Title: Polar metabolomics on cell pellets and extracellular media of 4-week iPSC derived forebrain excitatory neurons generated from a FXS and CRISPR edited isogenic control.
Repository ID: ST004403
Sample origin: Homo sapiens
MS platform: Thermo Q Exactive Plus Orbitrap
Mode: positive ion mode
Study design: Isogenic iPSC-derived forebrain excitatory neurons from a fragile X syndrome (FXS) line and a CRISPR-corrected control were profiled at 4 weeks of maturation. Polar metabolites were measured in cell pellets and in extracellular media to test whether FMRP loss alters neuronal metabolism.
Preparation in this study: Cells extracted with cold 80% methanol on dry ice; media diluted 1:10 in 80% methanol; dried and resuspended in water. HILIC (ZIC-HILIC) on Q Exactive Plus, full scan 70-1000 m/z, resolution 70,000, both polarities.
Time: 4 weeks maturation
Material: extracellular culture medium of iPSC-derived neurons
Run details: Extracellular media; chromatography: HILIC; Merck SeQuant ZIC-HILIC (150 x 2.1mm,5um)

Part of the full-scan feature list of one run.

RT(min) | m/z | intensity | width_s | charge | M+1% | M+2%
1.38 | 155.154 | 1.9e5 | 83 | - | - | -
1.38 | 141.102 | 1.1e5 | 116 | - | - | -
1.38 | 138.103 | 1.0e5 | 115 | - | - | -
1.38 | 182.191 | 1.0e5 | 49 | - | - | -
1.38 | 198.124 | 4.9e4 | 100 | - | - | -
1.38 | 186.149 | 4.7e4 | 64 | - | - | -
1.38 | 125.090 | 4.4e4 | 13 | - | - | -
1.38 | 105.034 | 4.0e4 | 49 | - | - | -
1.38 | 196.108 | 3.7e4 | 38 | - | - | -
1.41 | 198.149 | 1.9e5 | 89 | - | - | -
1.41 | 154.098 | 1.9e5 | 118 | - | - | -
1.41 | 186.185 | 3.9e4 | 20 | - | - | -
1.41 | 256.263 | 3.9e4 | 51 | - | - | -
1.41 | 200.201 | 3.5e4 | 17 | - | - | -
1.41 | 209.129 | 3.3e4 | 12 | - | - | -
1.43 | 84.056 | 1.0e5 | 112 | - | - | -
1.43 | 326.280 | 4.2e4 | 42 | - | - | -
1.43 | 376.305 | 4.0e4 | 28 | - | - | -
1.43 | 197.103 | 3.8e4 | 77 | - | - | -
1.43 | 182.129 | 3.4e4 | 12 | - | - | -
1.43 | 322.910 | 3.2e4 | 12 | - | - | -
1.43 | 162.091 | 3.0e4 | 20 | - | - | -
1.43 | 270.315 | 2.7e4 | 16 | - | - | -
1.45 | 132.121 | 8.5e4 | 109 | - | - | -
1.45 | 353.207 | 5.0e4 | 33 | - | - | -
1.45 | 140.038 | 4.0e4 | 83 | - | - | -
1.45 | 183.088 | 3.9e4 | 29 | - | - | -
1.45 | 112.095 | 3.2e4 | 13 | - | - | -
1.45 | 178.086 | 3.2e4 | 10 | - | - | -
1.48 | 239.128 | 4.3e4 | 83 | - | - | -
1.48 | 680.480 | 4.0e4 | 54 | - | - | -
1.48 | 71.061 | 3.8e4 | 32 | - | - | -
1.48 | 214.180 | 3.3e4 | 15 | - | - | -
1.48 | 141.139 | 3.3e4 | 15 | - | - | -
1.50 | 150.091 | 4.4e4 | 48 | - | - | -
1.53 | 140.082 | 3.8e5 | 125 | - | - | -
1.53 | 174.149 | 1.2e5 | 16 | - | - | -
1.53 | 215.077 | 4.8e4 | 86 | - | - | -
1.53 | 95.024 | 3.9e4 | 51 | - | - | -
1.53 | 242.284 | 3.4e4 | 16 | - | - | -
1.53 | 438.379 | 2.8e4 | 12 | - | - | -
1.55 | 136.087 | 3.0e5 | 123 | - | - | -
1.55 | 175.098 | 1.6e5 | 109 | - | - | -
1.55 | 121.076 | 7.4e4 | 105 | - | - | -
1.55 | 296.052 | 5.0e4 | 77 | - | - | -
1.55 | 132.066 | 4.7e4 | 41 | - | - | -
1.55 | 167.090 | 4.6e4 | 36 | - | - | -
1.55 | 214.099 | 4.4e4 | 39 | - | - | -
1.55 | 229.119 | 4.2e4 | 32 | - | - | -
1.55 | 159.077 | 4.1e4 | 61 | - | - | -
1.58 | 339.312 | 1.6e5 | 67 | - | - | -
1.58 | 78.956 | 8.6e4 | 12 | - | - | -
1.58 | 145.076 | 4.2e4 | 31 | - | - | -
1.58 | 238.180 | 4.1e4 | 22 | - | - | -
1.58 | 218.103 | 3.9e4 | 44 | - | - | -
1.58 | 134.097 | 3.8e4 | 10 | - | - | -
1.58 | 214.108 | 3.8e4 | 16 | - | - | -
1.58 | 225.123 | 3.6e4 | 26 | - | - | -
1.58 | 254.175 | 3.4e4 | 58 | - | - | -
1.58 | 224.165 | 3.3e4 | 12 | - | - | -
1.58 | 106.066 | 3.3e4 | 28 | - | - | -
1.58 | 232.119 | 3.1e4 | 22 | - | - | -
1.58 | 252.159 | 3.0e4 | 25 | - | - | -
1.60 | 145.097 | 1.5e5 | 121 | - | - | -
1.60 | 208.170 | 4.5e4 | 25 | - | - | -
1.60 | 664.457 | 4.5e4 | 33 | - | - | -
1.60 | 170.129 | 4.5e4 | 28 | - | - | -
1.60 | 197.092 | 4.1e4 | 22 | - | - | -
1.60 | 182.081 | 3.6e4 | 19 | - | - | -
1.60 | 850.782 | 3.5e4 | 10 | - | - | -
1.60 | 256.263 | 3.4e4 | 19 | - | - | -
1.60 | 291.243 | 3.2e4 | 17 | - | - | -
1.60 | 232.181 | 2.9e4 | 16 | - | - | -
1.62 | 258.243 | 4.7e4 | 70 | - | - | -
1.62 | 107.086 | 3.6e4 | 23 | - | - | -
1.65 | 210.197 | 5.9e4 | 86 | - | - | -
1.65 | 194.154 | 4.2e4 | 20 | - | - | -
1.65 | 105.074 | 4.1e4 | 41 | - | - | -
1.65 | 256.059 | 3.5e4 | 15 | - | - | -
1.67 | 130.123 | 4.4e5 | 31 | - | - | -
1.67 | 101.071 | 2.7e5 | 123 | - | - | -
1.67 | 99.092 | 2.5e5 | 115 | - | - | -
1.67 | 114.128 | 2.2e5 | 105 | - | - | -
1.67 | 128.082 | 2.1e5 | 119 | - | - | -
1.67 | 211.181 | 2.1e5 | 51 | - | - | -
1.67 | 87.092 | 1.3e5 | 122 | - | - | -
1.67 | 100.051 | 1.2e5 | 123 | - | - | -
1.67 | 146.118 | 9.3e4 | 17 | - | - | -
1.67 | 160.901 | 6.5e4 | 28 | - | - | -
1.67 | 169.109 | 5.9e4 | 39 | - | - | -
1.67 | 149.096 | 5.2e4 | 9 | - | - | -
1.67 | 116.082 | 4.8e4 | 74 | - | - | -
1.67 | 173.082 | 4.8e4 | 79 | - | - | -
1.67 | 154.061 | 4.3e4 | 39 | - | - | -
1.67 | 180.077 | 4.2e4 | 22 | - | - | -
1.67 | 171.077 | 4.1e4 | 41 | - | - | -
1.67 | 233.078 | 4.1e4 | 13 | - | - | -
1.67 | 178.072 | 4.0e4 | 12 | - | - | -
1.67 | 166.123 | 3.9e4 | 41 | - | - | -
1.67 | 209.154 | 3.8e4 | 17 | - | - | -
1.67 | 209.165 | 3.7e4 | 12 | - | - | -
1.67 | 204.124 | 3.6e4 | 49 | - | - | -
1.67 | 151.112 | 3.4e4 | 22 | - | - | -
1.67 | 173.165 | 3.3e4 | 54 | - | - | -
1.70 | 222.149 | 3.9e4 | 32 | - | - | -
1.70 | 221.074 | 3.8e4 | 55 | - | - | -
1.70 | 156.113 | 3.3e4 | 42 | - | - | -
1.72 | 179.126 | 1.2e5 | 67 | - | - | -
1.72 | 154.053 | 3.5e4 | 19 | - | - | -
1.72 | 133.101 | 3.5e4 | 22 | - | - | -
1.72 | 119.061 | 3.2e4 | 15 | - | - | -
1.72 | 400.887 | 2.8e4 | 19 | - | - | -
1.75 | 81.070 | 3.9e4 | 20 | - | - | -
1.75 | 96.064 | 3.5e4 | 33 | - | - | -
1.75 | 229.236 | 3.4e4 | 15 | - | - | -
1.75 | 306.072 | 3.4e4 | 28 | - | - | -
1.75 | 114.111 | 3.0e4 | 7 | - | - | -
1.77 | 185.201 | 1.2e5 | 32 | - | - | -
1.77 | 156.991 | 3.7e4 | 17 | - | - | -
1.77 | 135.081 | 3.6e4 | 41 | - | - | -
1.77 | 196.097 | 3.1e4 | 12 | - | - | -
1.79 | 117.147 | 1.2e5 | 44 | - | - | -
1.79 | 215.103 | 4.5e4 | 33 | - | - | -
1.79 | 103.132 | 3.0e4 | 13 | - | - | -
1.87 | 238.180 | 3.4e4 | 10 | - | - | -
1.89 | 133.064 | 4.7e4 | 71 | - | - | -
1.89 | 212.085 | 3.4e4 | 10 | - | - | -
1.89 | 322.910 | 3.1e4 | 9 | - | - | -
1.92 | 924.270 | 3.6e5 | 10 | 1 | 87 | 81
1.92 | 322.078 | 1.3e5 | 9 | - | - | -
1.92 | 248.059 | 9.6e4 | 9 | - | - | -
1.92 | 519.139 | 8.0e4 | 10 | - | - | -
1.92 | 998.289 | 7.7e4 | 9 | - | - | -
1.92 | 281.051 | 7.1e4 | 9 | - | - | -
1.92 | 114.074 | 6.9e4 | 7 | - | - | -
1.92 | 150.128 | 5.6e4 | 61 | - | - | -
1.92 | 687.182 | 5.5e4 | 6 | - | - | -
1.92 | 308.026 | 5.4e4 | 7 | - | - | -
1.92 | 429.088 | 5.0e4 | 7 | - | - | -
1.92 | 708.511 | 3.7e4 | 22 | - | - | -
1.94 | 445.120 | 3.4e5 | 10 | 1 | 41 | 25
1.94 | 355.070 | 1.9e5 | 12 | 1 | 27 | -
1.94 | 480.158 | 1.3e5 | 7 | - | - | -
1.94 | 686.180 | 7.5e4 | 7 | - | - | -
1.94 | 537.149 | 7.3e4 | 6 | - | - | -
1.94 | 224.063 | 5.1e4 | 7 | - | - | -
1.94 | 613.162 | 4.1e4 | 6 | - | - | -
1.96 | 223.064 | 4.1e5 | 10 | - | - | -
1.96 | 297.082 | 3.1e5 | 10 | - | - | -
1.96 | 463.131 | 2.5e5 | 10 | 1 | 31 | -
1.96 | 190.072 | 1.5e5 | 9 | - | - | -
1.96 | 389.112 | 8.7e4 | 7 | - | - | -
1.96 | 149.045 | 5.6e4 | 6 | - | - | -
1.99 | 610.184 | 3.7e5 | 16 | - | - | -
1.99 | 536.165 | 3.7e5 | 16 | 1 | 48 | 27
1.99 | 466.176 | 2.0e5 | 10 | - | - | -
1.99 | 96.081 | 1.1e5 | 20 | - | - | -
1.99 | 474.233 | 7.8e4 | 6 | - | - | -
1.99 | 299.062 | 4.9e4 | 9 | - | - | -
2.01 | 293.191 | 3.9e5 | 10 | 2 | 27 | -
2.01 | 421.317 | 2.8e5 | 9 | - | - | -
2.01 | 416.228 | 2.1e5 | 7 | - | - | -
2.01 | 449.349 | 2.1e5 | 6 | - | - | -
2.01 | 612.184 | 1.3e5 | 7 | - | - | -
2.01 | 449.149 | 1.2e5 | 7 | - | - | -
2.01 | 428.276 | 9.5e4 | 6 | - | - | -
2.01 | 343.199 | 9.2e4 | 6 | - | - | -
2.01 | 758.222 | 8.0e4 | 6 | - | - | -
2.01 | 759.222 | 7.4e4 | 6 | - | - | -
2.01 | 494.207 | 6.8e4 | 6 | - | - | -
2.04 | 413.176 | 4.4e5 | 7 | - | - | -
2.04 | 508.180 | 3.7e5 | 6 | - | - | -
2.04 | 369.170 | 3.5e5 | 7 | - | - | -
2.04 | 113.060 | 2.2e5 | 19 | - | - | -
2.04 | 460.270 | 2.0e5 | 6 | - | - | -
2.04 | 415.212 | 1.8e5 | 7 | - | - | -
2.04 | 147.065 | 1.4e5 | 6 | - | - | -
2.06 | 243.183 | 3.8e5 | 11 | - | - | -
2.06 | 430.203 | 3.7e5 | 6 | - | - | -
2.06 | 281.102 | 3.5e5 | 6 | - | - | -
2.06 | 91.055 | 2.6e5 | 10 | - | - | -
2.06 | 684.203 | 1.9e5 | 33 | - | - | -
2.08 | 316.212 | 1.9e5 | 11 | - | - | -
2.08 | 288.253 | 1.6e5 | 7 | - | - | -
2.08 | 401.158 | 1.4e5 | 10 | - | - | -
2.11 | 97.026 | 4.1e5 | 8 | - | - | -
2.11 | 469.817 | 4.1e5 | 13 | - | - | -
2.11 | 856.315 | 3.3e5 | 6 | - | - | -
2.11 | 137.046 | 2.8e5 | 10 | - | - | -
2.11 | 283.058 | 2.8e5 | 13 | - | - | -
2.11 | 104.362 | 2.7e5 | 11 | - | - | -
2.11 | 195.005 | 2.5e5 | 13 | - | - | -
2.11 | 548.122 | 1.9e5 | 19 | - | - | -
2.11 | 177.088 | 1.8e5 | 8 | - | - | -
2.13 | 71.049 | 4.7e5 | 13 | - | - | -
2.13 | 104.475 | 4.1e5 | 7 | - | - | -
2.13 | 470.480 | 2.8e5 | 11 | - | - | -
2.13 | 119.049 | 1.3e5 | 10 | - | - | -
2.13 | 104.587 | 1.1e5 | 6 | - | - | -
2.15 | 508.100 | 3.1e5 | 17 | - | - | -
